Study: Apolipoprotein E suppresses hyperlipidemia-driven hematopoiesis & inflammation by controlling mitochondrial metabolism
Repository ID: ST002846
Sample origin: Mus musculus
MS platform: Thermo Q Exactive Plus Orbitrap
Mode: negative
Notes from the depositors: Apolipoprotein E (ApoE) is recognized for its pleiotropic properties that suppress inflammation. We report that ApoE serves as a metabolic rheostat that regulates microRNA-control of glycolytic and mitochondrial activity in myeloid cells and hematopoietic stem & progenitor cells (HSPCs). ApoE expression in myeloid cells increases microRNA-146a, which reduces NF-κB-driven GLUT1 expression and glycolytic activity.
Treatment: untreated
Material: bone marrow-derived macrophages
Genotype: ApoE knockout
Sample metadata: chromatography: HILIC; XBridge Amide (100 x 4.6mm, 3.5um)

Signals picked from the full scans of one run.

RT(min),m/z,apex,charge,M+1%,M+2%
5.57,219.066,4.4e4,-,-,-
5.57,142.975,4.2e4,-,-,-
5.57,140.873,3.8e4,-,-,-
5.60,163.040,1.7e5,-,-,-
5.60,500.278,5.6e4,-,-,-
5.63,121.033,9.9e4,-,-,-
5.63,77.040,9.5e4,-,-,-
5.63,121.066,5.1e4,-,-,-
5.63,178.988,4.1e4,-,-,-
5.66,327.091,9.1e4,-,-,-
5.66,308.992,8.0e4,-,-,-
5.66,121.035,5.2e4,-,-,-
5.69,177.056,4.4e5,1,12,-
5.69,133.066,4.3e5,1,9,-
5.69,126.905,2.9e5,-,-,-
5.69,203.033,2.8e5,-,-,-
5.69,216.954,1.3e5,-,-,-
5.69,132.049,1.1e5,-,-,-
5.69,217.018,9.0e4,-,-,-
5.69,151.040,8.4e4,-,-,-
5.69,259.065,7.0e4,-,-,-
5.69,288.909,4.5e4,-,-,-
5.69,114.921,4.3e4,-,-,-
5.69,362.958,4.2e4,-,-,-
5.69,132.057,3.2e4,-,-,-
5.72,209.046,3.3e5,1,13,-
5.72,180.016,1.6e5,-,-,-
5.74,231.124,3.0e5,1,19,-
5.74,169.850,2.9e5,-,-,-
5.74,286.978,1.5e5,-,-,-
5.74,218.952,1.2e5,-,-,-
5.74,136.878,1.1e5,-,-,-
5.74,253.218,6.2e4,-,-,-
5.74,227.054,5.6e4,-,-,-
5.74,153.023,5.1e4,-,-,-
5.74,182.825,5.1e4,-,-,-
5.74,283.086,5.1e4,-,-,-
5.77,322.955,4.2e5,1,11,32
5.77,266.161,3.6e5,-,-,-
5.77,320.957,3.0e5,-,-,-
5.77,179.072,2.5e5,-,-,-
5.77,255.122,2.0e5,-,-,-
5.77,145.045,1.7e5,-,-,-
5.77,284.980,1.5e5,-,-,-
5.77,145.046,1.5e5,-,-,-
5.77,141.012,1.3e5,-,-,-
5.77,286.066,1.3e5,-,-,-
5.77,171.848,1.0e5,-,-,-
5.77,306.994,8.8e4,-,-,-
5.77,269.106,7.5e4,-,-,-
5.77,139.077,7.3e4,-,-,-
5.77,140.072,6.6e4,-,-,-
5.77,236.918,6.3e4,-,-,-
5.77,145.004,6.2e4,-,-,-
5.77,80.915,3.8e4,-,-,-
5.77,119.025,3.7e4,-,-,-
5.80,101.061,9.8e5,-,-,-
5.80,309.017,3.8e4,-,-,-
5.83,145.057,1.6e5,-,-,-
5.83,242.117,1.4e5,-,-,-
5.83,387.089,8.1e4,-,-,-
5.83,145.058,6.3e4,-,-,-
5.83,216.132,4.1e4,-,-,-
5.86,231.160,3.7e5,1,14,-
5.86,288.064,1.2e5,-,-,-
5.86,173.126,9.3e4,-,-,-
5.86,277.166,9.1e4,-,-,-
5.86,160.908,7.9e4,-,-,-
5.86,128.072,7.5e4,-,-,-
5.86,209.095,7.5e4,-,-,-
5.86,215.825,5.4e4,-,-,-
5.86,295.122,4.8e4,-,-,-
5.86,244.114,4.6e4,-,-,-
5.86,159.030,4.5e4,-,-,-
5.86,167.038,3.8e4,-,-,-
5.86,144.987,3.7e4,-,-,-
5.86,140.956,3.4e4,-,-,-
5.89,167.852,2.2e5,-,-,-
5.89,271.095,1.3e5,-,-,-
5.89,165.078,9.0e4,-,-,-
5.89,211.827,7.3e4,-,-,-
5.89,351.149,5.9e4,-,-,-
5.89,346.015,5.0e4,-,-,-
5.89,234.920,4.9e4,-,-,-
5.89,181.054,4.1e4,-,-,-
5.91,169.087,8.8e5,1,9,-
5.91,165.056,1.6e5,-,-,-
5.91,173.112,7.8e4,-,-,-
5.91,99.081,6.9e4,-,-,-
5.91,137.001,6.8e4,-,-,-
5.91,344.018,5.2e4,-,-,-
5.94,171.030,1.6e5,-,-,-
5.94,125.097,1.4e5,-,-,-
5.94,228.096,1.1e5,-,-,-
5.94,320.984,7.8e4,-,-,-
5.94,263.044,7.2e4,-,-,-
5.94,155.083,5.3e4,-,-,-
5.94,331.177,5.1e4,-,-,-
5.94,323.044,4.1e4,-,-,-
5.97,125.061,2.3e5,-,-,-
